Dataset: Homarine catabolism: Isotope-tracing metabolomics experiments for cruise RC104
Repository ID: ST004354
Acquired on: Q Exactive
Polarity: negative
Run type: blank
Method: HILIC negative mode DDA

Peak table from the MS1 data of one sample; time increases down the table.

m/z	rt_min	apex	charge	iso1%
61.014	5.53	2.0e4	-	-
212.025	5.53	2.0e4	-	-
62.013	5.53	1.3e4	-	-
146.035	5.53	1.2e4	-	-
107.043	5.55	5.8e4	-	-
211.911	5.55	4.4e4	-	-
131.035	5.55	4.1e4	-	-
161.046	5.55	1.3e4	-	-
132.019	5.55	1.3e4	-	-
212.876	5.57	2.6e4	-	-
61.003	5.57	1.6e4	-	-
77.968	5.57	1.3e4	-	-
127.050	5.57	1.3e4	-	-
212.362	5.60	1.4e4	-	-
149.060	5.60	1.3e4	-	-
61.036	5.62	3.2e4	-	-
211.786	5.62	1.6e4	-	-
163.075	5.62	1.2e4	-	-
61.115	5.64	7.5e4	-	-
141.000	5.64	7.2e4	-	-
212.123	5.64	1.6e4	-	-
61.026	5.66	2.0e4	-	-
474.285	5.66	1.3e4	-	-
265.157	5.66	1.2e4	-	-
207.066	5.68	4.8e4	-	-
337.330	5.68	1.2e4	-	-
93.016	5.73	2.6e4	-	-
108.019	5.73	2.1e4	-	-
61.020	5.75	1.3e4	-	-
117.054	5.75	1.1e4	-	-
92.049	5.77	2.8e4	-	-
160.953	5.77	1.9e4	-	-
149.046	5.77	1.7e4	-	-
212.033	5.77	1.4e4	-	-
134.864	5.77	1.2e4	-	-
121.028	5.82	2.6e4	-	-
173.082	5.82	2.2e4	-	-
113.034	5.82	1.5e4	-	-
146.035	5.82	1.4e4	-	-
90.008	5.82	1.3e4	-	-
251.032	5.87	1.6e4	-	-
61.998	5.89	1.8e4	-	-
156.995	5.89	1.5e4	-	-
173.045	5.89	1.2e4	-	-
248.973	5.91	2.0e4	-	-
112.050	5.91	1.3e4	-	-
61.016	5.93	6.4e4	-	-
211.278	5.93	5.4e4	-	-
133.051	5.93	5.0e4	-	-
131.035	5.93	4.5e4	-	-
118.040	5.93	4.1e4	-	-
207.944	5.93	2.8e4	-	-
212.876	5.93	1.8e4	-	-
124.000	5.93	1.3e4	-	-
177.077	5.96	1.6e4	-	-
61.115	5.98	8.4e4	-	-
212.874	5.98	5.1e4	-	-
211.279	5.98	4.9e4	-	-
88.039	5.98	4.7e4	-	-
61.036	5.98	3.7e4	-	-
71.013	5.98	1.3e4	-	-
265.157	6.00	1.4e4	-	-
82.048	6.02	2.0e4	-	-
112.984	6.02	1.2e4	-	-
61.005	6.02	1.2e4	-	-
211.786	6.04	1.8e4	-	-
235.953	6.07	1.9e4	-	-
273.917	6.09	2.1e4	-	-
91.039	6.09	1.9e4	-	-
133.051	6.11	3.1e4	-	-
212.019	6.11	2.8e4	-	-
76.987	6.11	2.1e4	-	-
244.906	6.11	1.4e4	-	-
61.115	6.14	6.3e4	-	-
211.911	6.14	3.5e4	-	-
212.236	6.14	2.9e4	-	-
125.034	6.14	2.1e4	-	-
125.899	6.14	1.9e4	-	-
61.998	6.16	3.3e4	-	-
355.187	6.18	1.9e4	-	-
138.940	6.18	1.2e4	-	-
121.051	6.20	5.6e4	-	-
131.035	6.20	4.3e4	-	-
92.049	6.20	3.0e4	-	-
159.066	6.20	2.7e4	-	-
172.062	6.20	1.6e4	-	-
116.024	6.20	1.5e4	-	-
189.077	6.20	1.5e4	-	-
113.034	6.20	1.2e4	-	-
133.040	6.20	1.2e4	-	-
163.062	6.22	3.6e4	-	-
107.024	6.22	3.5e4	-	-
175.062	6.22	2.6e4	-	-
92.024	6.25	7.7e4	-	-
136.050	6.25	5.0e4	-	-
61.017	6.25	4.0e4	-	-
61.026	6.25	1.8e4	-	-
61.115	6.27	8.5e4	-	-
156.056	6.27	1.3e4	-	-
188.092	6.29	1.8e4	-	-
62.984	6.29	1.6e4	-	-
212.361	6.34	1.5e4	-	-
85.028	6.35	7.5e4	-	-
61.036	6.35	4.7e4	-	-
121.028	6.35	2.2e4	-	-
211.786	6.35	1.8e4	-	-
212.133	6.37	3.5e4	-	-
244.905	6.40	1.4e4	-	-
133.059	6.42	1.5e4	-	-
96.976	6.44	7.2e4	-	-
105.045	6.44	7.1e4	-	-
133.051	6.44	5.1e4	-	-
96.055	6.44	4.7e4	-	-
157.051	6.44	4.2e4	-	-
107.037	6.44	1.7e4	-	-
79.956	6.44	1.2e4	-	-
334.896	6.44	1.2e4	-	-
187.062	6.44	1.2e4	-	-
65.997	6.47	3.1e4	-	-
103.014	6.47	1.9e4	-	-
123.019	6.47	1.7e4	-	-
211.066	6.47	1.2e4	-	-
99.019	6.49	5.6e4	-	-
110.035	6.49	5.2e4	-	-
131.035	6.49	4.8e4	-	-
135.067	6.49	1.9e4	-	-
101.034	6.49	1.4e4	-	-
194.905	6.49	1.4e4	-	-
61.009	6.49	1.3e4	-	-
134.035	6.52	5.5e4	-	-
121.051	6.52	5.4e4	-	-
211.279	6.52	5.1e4	-	-
173.046	6.52	1.8e4	-	-
164.034	6.52	1.8e4	-	-
161.082	6.52	1.6e4	-	-
94.029	6.52	1.5e4	-	-
117.054	6.52	1.3e4	-	-
122.035	6.54	4.0e4	-	-
212.019	6.54	3.0e4	-	-
66.008	6.54	2.0e4	-	-
164.071	6.54	2.0e4	-	-
133.051	6.55	6.0e4	-	-
130.040	6.55	5.9e4	-	-
172.121	6.55	2.5e4	-	-
172.062	6.55	2.4e4	-	-
146.035	6.55	2.0e4	-	-
129.055	6.55	1.7e4	-	-
179.957	6.55	1.7e4	-	-
112.984	6.55	1.7e4	-	-
95.060	6.55	1.4e4	-	-
127.896	6.55	1.2e4	-	-
61.036	6.57	4.7e4	-	-
212.017	6.57	4.3e4	-	-
171.102	6.57	1.1e4	-	-
204.912	6.60	2.7e4	-	-
96.910	6.60	1.4e4	-	-
161.046	6.60	1.4e4	-	-
135.030	6.60	1.3e4	-	-
228.931	6.62	5.2e4	-	-
188.939	6.64	6.4e4	-	-
212.025	6.64	1.6e4	-	-
61.025	6.64	1.2e4	-	-
134.972	6.64	1.2e4	-	-
61.019	6.67	2.2e4	-	-
212.123	6.69	1.4e4	-	-
61.007	6.69	1.3e4	-	-
80.010	6.71	5.8e4	-	-
211.279	6.71	5.1e4	-	-
145.970	6.71	1.3e4	-	-
100.003	6.74	1.2e4	-	-
131.035	6.75	3.7e4	-	-
105.935	6.75	2.8e4	-	-
236.124	6.75	1.7e4	-	-
312.901	6.77	1.6e4	-	-
164.046	6.77	1.6e4	-	-
140.985	6.81	3.6e4	-	-
168.049	6.81	3.0e4	-	-
125.899	6.81	1.9e4	-	-
162.078	6.81	1.2e4	-	-
61.003	6.84	1.9e4	-	-
162.959	6.86	6.9e4	-	-
107.043	6.90	7.3e4	-	-
68.013	6.90	7.2e4	-	-
110.035	6.90	6.8e4	-	-
150.066	6.90	6.6e4	-	-
121.051	6.90	6.2e4	-	-
65.997	6.90	5.5e4	-	-
97.039	6.90	3.8e4	-	-
66.008	6.90	3.5e4	-	-
108.055	6.90	2.9e4	-	-
127.050	6.90	2.1e4	-	-
108.038	6.90	2.0e4	-	-
98.035	6.90	1.9e4	-	-
84.019	6.90	1.9e4	-	-
165.077	6.90	1.6e4	-	-
94.913	6.90	1.5e4	-	-
95.060	6.90	1.4e4	-	-
84.044	6.90	1.2e4	-	-
86.023	6.93	6.4e4	-	-
125.034	6.93	2.6e4	-	-
